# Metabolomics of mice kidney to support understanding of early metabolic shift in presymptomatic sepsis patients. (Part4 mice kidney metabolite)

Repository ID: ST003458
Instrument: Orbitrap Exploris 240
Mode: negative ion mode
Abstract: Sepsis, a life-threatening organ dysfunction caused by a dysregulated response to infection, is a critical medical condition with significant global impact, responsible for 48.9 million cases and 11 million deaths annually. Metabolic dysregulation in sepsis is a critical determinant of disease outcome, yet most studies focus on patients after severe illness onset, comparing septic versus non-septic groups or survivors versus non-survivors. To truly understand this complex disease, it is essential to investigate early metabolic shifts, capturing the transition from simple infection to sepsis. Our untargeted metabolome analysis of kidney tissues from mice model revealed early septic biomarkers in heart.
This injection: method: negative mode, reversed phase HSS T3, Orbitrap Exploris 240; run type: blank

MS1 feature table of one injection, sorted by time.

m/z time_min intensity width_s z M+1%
538.802 12.14 2.6e4 7 - -
178.911 12.15 5.5e4 84 - -
611.717 12.15 4.1e4 26 - -
256.868 12.16 3.5e4 16 - -
210.916 12.16 3.4e4 6 - -
384.874 12.16 3.4e4 11 - -
605.757 12.16 2.9e4 10 - -
212.882 12.16 2.8e4 4 - -
290.890 12.16 2.6e4 5 - -
130.984 12.17 4.0e4 13 - -
738.767 12.17 2.9e4 8 - -
469.781 12.18 3.2e4 11 - -
83.952 12.18 3.2e4 12 - -
297.925 12.18 3.0e4 4 - -
312.850 12.18 3.0e4 5 - -
311.843 12.18 2.9e4 11 - -
512.830 12.18 2.8e4 4 - -
148.939 12.18 2.3e4 11 - -
673.742 12.19 5.4e4 74 - -
579.814 12.19 3.2e4 5 - -
219.846 12.19 3.1e4 9 - -
147.935 12.19 3.0e4 11 - -
524.775 12.21 3.3e4 16 - -
526.810 12.21 2.9e4 14 - -
306.925 12.21 2.3e4 4 - -
191.946 12.23 4.0e4 18 - -
557.871 12.23 3.1e4 9 - -
248.922 12.23 2.7e4 8 - -
622.761 12.23 2.5e4 4 - -
672.780 12.24 3.5e4 9 - -
144.910 12.24 3.4e4 21 - -
554.719 12.24 3.0e4 9 - -
393.894 12.25 4.1e4 21 - -
678.796 12.25 3.8e4 11 - -
525.771 12.25 3.6e4 13 - -
231.871 12.25 3.4e4 7 - -
509.797 12.25 2.8e4 7 - -
228.897 12.25 2.5e4 5 - -
102.957 12.26 3.4e4 6 - -
312.172 12.26 3.2e4 3 - -
308.863 12.27 3.3e4 7 - -
462.878 12.28 5.3e4 11 - -
172.909 12.28 4.2e4 29 - -
271.893 12.28 2.7e4 9 - -
426.172 12.28 2.3e4 7 - -
160.893 12.29 4.1e4 35 - -
292.883 12.29 3.7e4 51 - -
209.919 12.29 3.5e4 7 - -
402.163 12.30 3.3e4 7 - -
297.925 12.30 3.2e4 4 - -
588.898 12.30 3.1e4 9 - -
747.692 12.30 3.0e4 12 - -
650.868 12.30 2.9e4 4 - -
216.870 12.30 2.8e4 23 - -
121.913 12.30 2.7e4 12 - -
554.719 12.31 3.3e4 20 - -
538.802 12.31 3.0e4 11 - -
321.872 12.31 2.6e4 3 - -
728.812 12.31 2.5e4 5 - -
654.806 12.32 4.1e4 10 - -
319.889 12.32 3.3e4 7 - -
212.921 12.34 4.1e4 12 - -
624.754 12.34 3.0e4 9 - -
344.864 12.34 2.9e4 13 - -
342.824 12.34 2.9e4 4 - -
426.829 12.35 4.8e4 43 - -
598.854 12.35 4.0e4 23 - -
130.940 12.35 3.8e4 75 - -
244.884 12.35 3.8e4 41 - -
349.867 12.35 3.7e4 6 - -
524.775 12.35 3.5e4 12 - -
478.777 12.35 3.3e4 7 - -
306.909 12.35 3.3e4 13 - -
384.874 12.35 3.1e4 9 - -
195.855 12.35 2.5e4 16 - -
236.920 12.35 2.4e4 5 - -
191.937 12.35 2.4e4 8 - -
367.877 12.35 2.4e4 6 - -
393.894 12.36 3.8e4 15 - -
665.777 12.36 3.3e4 6 - -
579.814 12.36 3.2e4 13 - -
262.858 12.36 2.7e4 4 - -
180.879 12.37 5.8e4 61 - -
489.827 12.37 4.1e4 10 - -
793.690 12.37 3.7e4 12 - -
312.172 12.37 3.4e4 12 - -
464.879 12.37 3.2e4 6 - -
289.895 12.37 3.0e4 7 - -
325.906 12.37 2.6e4 5 - -
186.853 12.38 5.4e4 172 - -
164.836 12.38 3.8e4 27 - -
686.752 12.38 3.6e4 8 - -
688.752 12.38 3.5e4 8 - -
195.874 12.38 3.5e4 13 - -
209.928 12.38 2.7e4 8 - -
205.014 12.38 2.6e4 9 - -
292.869 12.38 2.6e4 7 - -
203.074 12.39 3.8e4 9 - -
187.861 12.39 3.3e4 3 - -
330.899 12.39 3.3e4 15 - -
